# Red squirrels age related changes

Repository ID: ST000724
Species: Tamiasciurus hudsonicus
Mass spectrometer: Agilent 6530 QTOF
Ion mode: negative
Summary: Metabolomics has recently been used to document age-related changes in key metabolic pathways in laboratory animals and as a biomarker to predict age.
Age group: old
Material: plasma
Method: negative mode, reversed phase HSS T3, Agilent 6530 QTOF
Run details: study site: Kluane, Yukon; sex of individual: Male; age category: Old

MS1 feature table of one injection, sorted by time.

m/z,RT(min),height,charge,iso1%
698.620,22.76,1.6e3,1,54
990.686,22.76,1.6e3,-,-
934.629,22.76,1.6e3,-,-
980.668,22.76,1.5e3,1,65
725.576,22.76,1.5e3,-,-
447.147,22.76,1.5e3,-,-
681.390,22.76,1.4e3,-,-
197.808,22.76,1.4e3,-,-
888.562,22.76,1.4e3,-,-
443.316,22.77,8.1e3,1,35
658.391,22.77,5.1e3,-,-
659.395,22.77,3.9e3,1,35
701.403,22.77,3.8e3,1,42
717.432,22.77,3.7e3,1,51
640.408,22.77,3.5e3,1,62
639.415,22.77,3.2e3,-,-
433.174,22.77,2.7e3,-,-
586.350,22.77,2.3e3,-,-
653.369,22.77,2.2e3,-,-
963.628,22.77,1.9e3,-,-
965.625,22.77,1.8e3,-,-
754.418,22.77,1.8e3,-,-
458.139,22.77,1.7e3,-,-
321.182,22.77,1.6e3,-,-
443.160,22.77,1.5e3,-,-
491.344,22.77,1.4e3,-,-
684.423,22.77,1.4e3,-,-
806.400,22.77,1.3e3,-,-
672.420,22.77,1.3e3,-,-
584.351,22.78,4.2e3,-,-
694.431,22.78,4.2e3,1,54
473.306,22.78,3.9e3,-,-
708.441,22.78,3.3e3,1,66
652.369,22.78,1.9e3,-,-
450.175,22.78,1.7e3,-,-
729.391,22.78,1.6e3,-,-
707.413,22.78,1.5e3,-,-
483.194,22.79,2.2e3,-,-
394.182,22.79,2.0e3,-,-
453.358,22.79,3.9e3,1,31
